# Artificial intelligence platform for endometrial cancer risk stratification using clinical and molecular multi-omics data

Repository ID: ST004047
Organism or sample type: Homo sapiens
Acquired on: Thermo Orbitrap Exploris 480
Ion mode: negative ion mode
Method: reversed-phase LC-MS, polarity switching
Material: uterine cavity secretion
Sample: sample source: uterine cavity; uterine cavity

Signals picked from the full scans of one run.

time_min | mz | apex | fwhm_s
4.04 | 672.320 | 9.2e5 | 3
4.04 | 812.905 | 9.2e5 | 4
4.04 | 991.690 | 7.4e5 | 3
4.04 | 991.892 | 5.3e5 | 4
4.04 | 310.091 | 4.7e5 | 5
4.06 | 188.035 | 9.5e5 | 4
4.06 | 201.113 | 7.4e5 | 5
4.06 | 954.468 | 6.2e5 | 3
4.06 | 144.045 | 6.1e5 | 13
4.06 | 676.283 | 5.8e5 | 3
4.06 | 591.800 | 4.5e5 | 5
4.07 | 145.062 | 1.2e6 | 5
4.07 | 345.107 | 1.1e6 | 5
4.07 | 791.430 | 9.9e5 | 4
4.07 | 554.777 | 8.6e5 | 3
4.07 | 715.800 | 7.3e5 | 5
4.07 | 533.284 | 5.2e5 | 3
4.08 | 296.082 | 1.0e6 | 4
4.08 | 708.833 | 7.0e5 | 3
4.08 | 356.103 | 5.4e5 | 3
4.10 | 285.989 | 6.2e5 | 162
4.10 | 298.141 | 6.0e5 | 4
4.10 | 79.957 | 5.4e5 | 5
4.10 | 412.183 | 5.1e5 | 4
4.10 | 994.495 | 4.7e5 | 3
4.10 | 710.347 | 4.6e5 | 3
4.10 | 725.342 | 4.4e5 | 5
4.11 | 261.124 | 4.7e6 | 4
4.11 | 745.897 | 3.3e6 | 4
4.11 | 93.035 | 2.1e6 | 5
4.11 | 756.888 | 9.7e5 | 3
4.11 | 343.128 | 6.4e5 | 5
4.11 | 641.818 | 5.4e5 | 4
4.11 | 743.357 | 4.6e5 | 4
4.12 | 233.103 | 8.9e5 | 4
4.12 | 678.839 | 6.8e5 | 3
4.12 | 202.987 | 4.6e5 | 143
4.14 | 643.321 | 9.2e5 | 5
4.16 | 872.400 | 3.1e6 | 4
4.16 | 446.688 | 2.0e6 | 4
